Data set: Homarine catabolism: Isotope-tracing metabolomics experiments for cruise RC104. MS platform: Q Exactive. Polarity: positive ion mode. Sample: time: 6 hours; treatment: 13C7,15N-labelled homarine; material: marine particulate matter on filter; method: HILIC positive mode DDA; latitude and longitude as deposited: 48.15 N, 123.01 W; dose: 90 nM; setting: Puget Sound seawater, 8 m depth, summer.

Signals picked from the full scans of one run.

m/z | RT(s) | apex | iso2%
244.2633 | 532 | 9.3e3 | -
101.0794 | 532 | 7.7e3 | -
315.3003 | 532 | 7.3e3 | -
290.8596 | 533 | 1.8e4 | -
149.9712 | 533 | 1.6e4 | -
154.0608 | 533 | 1.6e4 | -
117.0661 | 533 | 1.3e4 | -
290.2686 | 533 | 1.2e4 | -
184.0566 | 533 | 1.0e4 | -
105.0743 | 534 | 4.8e4 | -
288.8617 | 534 | 2.9e4 | -
95.0495 | 534 | 1.7e4 | -
296.9763 | 534 | 1.0e4 | -
427.0106 | 534 | 8.6e3 | -
294.9785 | 534 | 7.8e3 | -
342.1309 | 534 | 7.6e3 | -
108.0685 | 534 | 6.9e3 | -
309.8718 | 536 | 9.8e3 | -
188.1280 | 537 | 9.5e3 | -
224.1643 | 537 | 8.8e3 | -
122.0313 | 539 | 3.8e4 | -
285.9042 | 539 | 3.5e4 | -
605.7432 | 539 | 1.5e4 | -
199.1804 | 539 | 1.3e4 | -
165.9238 | 539 | 1.0e4 | -
344.7878 | 539 | 1.0e4 | -
244.8778 | 539 | 1.0e4 | -
112.0620 | 539 | 8.0e3 | -
404.7099 | 539 | 7.8e3 | -
237.1959 | 539 | 6.6e3 | -
283.9063 | 540 | 5.0e4 | -
197.0396 | 540 | 4.3e4 | -
281.9084 | 540 | 3.1e4 | -
226.9830 | 540 | 2.7e4 | -
243.9578 | 540 | 2.4e4 | -
228.9809 | 540 | 2.4e4 | -
310.8896 | 540 | 1.8e4 | -
248.9904 | 540 | 1.6e4 | -
116.9847 | 540 | 1.4e4 | -
246.9925 | 540 | 1.3e4 | -
438.7830 | 540 | 1.3e4 | -
427.7857 | 540 | 1.0e4 | -
299.8838 | 540 | 9.6e3 | -
607.7410 | 540 | 9.4e3 | -
467.7259 | 540 | 9.1e3 | -
423.7897 | 540 | 9.1e3 | -
96.0448 | 540 | 8.8e3 | -
236.0738 | 540 | 8.5e3 | -
304.8392 | 540 | 7.0e3 | -
317.8430 | 540 | 6.8e3 | -
397.7566 | 541 | 3.2e4 | -
114.9868 | 541 | 1.6e4 | -
443.7385 | 541 | 1.4e4 | -
202.9313 | 541 | 1.1e4 | -
179.0848 | 541 | 1.1e4 | -
200.9334 | 541 | 9.5e3 | -
349.7432 | 541 | 9.3e3 | -
603.7454 | 541 | 7.8e3 | -
343.8282 | 541 | 7.7e3 | -
157.1699 | 541 | 7.5e3 | -
130.0499 | 542 | 5.5e4 | -
184.9559 | 542 | 4.8e4 | -
180.1018 | 542 | 4.8e4 | -
229.9778 | 542 | 3.4e4 | -
184.0443 | 542 | 2.5e4 | -
84.0579 | 542 | 2.3e4 | -
166.0862 | 542 | 2.1e4 | -
395.7586 | 542 | 2.1e4 | -
399.7545 | 542 | 1.9e4 | -
339.8324 | 542 | 1.5e4 | -
425.7876 | 542 | 1.5e4 | -
301.1391 | 542 | 1.4e4 | -
341.8304 | 542 | 1.2e4 | -
312.8876 | 542 | 1.1e4 | -
201.1960 | 542 | 1.0e4 | -
173.0920 | 542 | 9.7e3 | -
112.0997 | 542 | 9.0e3 | -
440.7809 | 542 | 8.4e3 | -
441.7406 | 542 | 8.3e3 | -
445.7364 | 542 | 8.2e3 | -
402.7119 | 542 | 7.3e3 | -
133.0720 | 542 | 7.3e3 | -
206.1022 | 542 | 7.0e3 | -
337.8344 | 542 | 6.9e3 | -
186.9538 | 544 | 4.5e4 | -
182.0236 | 544 | 3.2e4 | -
238.0933 | 544 | 1.9e4 | -
286.8637 | 544 | 1.5e4 | -
120.0657 | 544 | 8.6e3 | -
401.7521 | 544 | 8.3e3 | -
288.2894 | 544 | 7.4e3 | -
436.7851 | 544 | 7.2e3 | -
117.1024 | 544 | 7.1e3 | -
170.1174 | 544 | 6.6e3 | -
131.1624 | 544 | 6.5e3 | -
126.8953 | 546 | 3.1e4 | -
346.7857 | 546 | 1.1e4 | -
159.0303 | 546 | 8.4e3 | -
259.0327 | 546 | 6.9e3 | -
205.1043 | 548 | 4.0e4 | -
